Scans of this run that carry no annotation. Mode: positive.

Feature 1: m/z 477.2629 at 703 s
163.1365:46 169.0211:65 181.0175:55 181.0261:67 181.0346:57 185.0041:48 185.0127:59 199.0031:46 199.0300:50 199.0389:47 395.1996:58 411.6675:61 411.6933:100 411.7706:70

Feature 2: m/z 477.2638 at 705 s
169.0128:48 169.0211:73 169.0293:49 181.0175:51 181.0261:60 183.0140:70 183.0226:61 191.1004:50 213.0025:53 213.0117:70 397.2097:56 411.6675:100 411.6933:91 411.7706:55

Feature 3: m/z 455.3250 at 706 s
102.1258:49 102.1322:39 111.0811:33 111.0878:29 121.0966:42 121.1036:41 123.1107:36 123.1178:35 256.2568:32 333.1531:30 411.6675:42 411.6933:100 411.7706:35 455.3304:51

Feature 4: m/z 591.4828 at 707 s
97.0934:38 97.0997:51 134.0547:48 134.0621:68 134.0695:41 183.0741:46 313.2542:45 313.2654:38 339.2669:38 339.2786:50 411.6675:73 411.6933:100 411.7706:65 587.3904:38

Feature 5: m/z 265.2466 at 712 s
95.0764:69 95.0826:100 95.0888:68 97.1059:48 97.1122:40 109.0954:63 109.1020:82 109.1086:48 111.1146:52 111.1213:40 120.0854:40 132.0767:47 169.9802:44 171.9733:56

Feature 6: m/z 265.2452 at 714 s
95.0702:30 95.0764:85 95.0826:100 95.0888:49 99.0747:48 99.0810:34 102.1322:39 105.0409:46 105.0734:52 107.0815:38 109.1020:77 111.0811:38 141.9928:38 175.1275:40

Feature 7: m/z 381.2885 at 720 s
95.0764:61 95.0826:95 95.0888:80 103.0714:75 107.0815:64 110.0993:73 112.1210:66 155.0784:93 199.0120:77 201.9977:57 212.1505:73 213.9861:100 215.0093:55 232.0697:86

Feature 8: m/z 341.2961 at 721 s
95.0764:64 95.0826:100 95.0888:88 95.0950:48 96.0823:46 96.0885:53 97.0934:57 97.0997:59 97.1059:32 109.0887:40 109.0954:67 109.1020:68 109.1086:36 130.1424:32

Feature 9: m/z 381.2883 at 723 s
95.0764:77 95.0826:100 95.0888:58 97.0997:65 97.1059:61 109.0622:56 109.0688:44 171.1165:54 171.1248:40 175.0267:37 215.9975:61 216.0069:65 325.2827:39 325.2941:42

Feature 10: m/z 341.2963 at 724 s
95.0764:51 95.0826:69 95.0888:40 97.0934:22 97.0997:74 97.1059:100 97.1122:75 97.1184:36 105.0669:27 105.0734:35 159.1378:24 159.1458:22 203.0914:32 203.1004:36

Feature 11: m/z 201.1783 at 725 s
108.0696:41 108.0762:59 108.0828:45 154.0598:59 154.0677:100 154.0756:77

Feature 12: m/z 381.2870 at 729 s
95.0764:64 95.0826:100 95.0888:70 96.0823:28 96.0885:46 96.0947:31 97.0621:29 97.0997:31 102.1194:34 102.1258:36 109.1020:34 109.1086:30 111.1146:32 111.1213:33

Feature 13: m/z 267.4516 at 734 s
95.0764:54 95.0826:79 95.0888:63 95.0950:34 106.8976:56 120.0784:57 120.9569:19 123.0755:51 141.9701:38 158.9776:100 159.9480:38 169.9802:43 173.9612:44 178.9641:19

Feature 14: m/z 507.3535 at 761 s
133.0859:34 156.9901:41 171.0085:34 171.0168:34 195.0450:30 239.2353:33 313.2654:52 313.2766:40 411.6675:58 411.6932:100 411.7706:69 470.4011:37 470.4149:39 470.4287:33

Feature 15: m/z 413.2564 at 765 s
156.9822:65 158.9776:20 160.1167:28 241.0265:36 247.2284:33 252.9734:43 312.8946:14 312.9620:14 410.4313:31 411.3196:27 411.6675:100 411.6932:95

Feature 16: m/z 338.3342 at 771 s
95.0702:61 95.0764:100 95.0826:95 95.0888:50 97.0558:88 97.0621:98 97.0684:61 97.0997:51 100.0696:48 100.0760:48 111.0811:49 111.1146:47 114.0865:47 114.0933:48

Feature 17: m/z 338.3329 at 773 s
95.0764:42 95.0826:46 97.0934:81 97.0997:92 97.1059:49 99.0747:57 99.0810:57 100.0633:36 100.0696:86 100.0760:100 100.0823:69 109.1086:38 109.1152:38 109.1219:34

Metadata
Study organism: Fungi
Instrument: micrOTOF
Preparation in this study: Crude extracts of fungal pure cultures analysed by UPLC-HR-ESI-MS/MS on a micrOTOF instrument.
Method: UPLC-HR-ESI-MS/MS micrOTOF
Setting: root endosphere of plants, Europe
Material: crude extract of pure culture
Study: Metabolomics-based chemotaxonomy of root endophytic fungi - UPLC-HR-ESI-MS/MS dataset
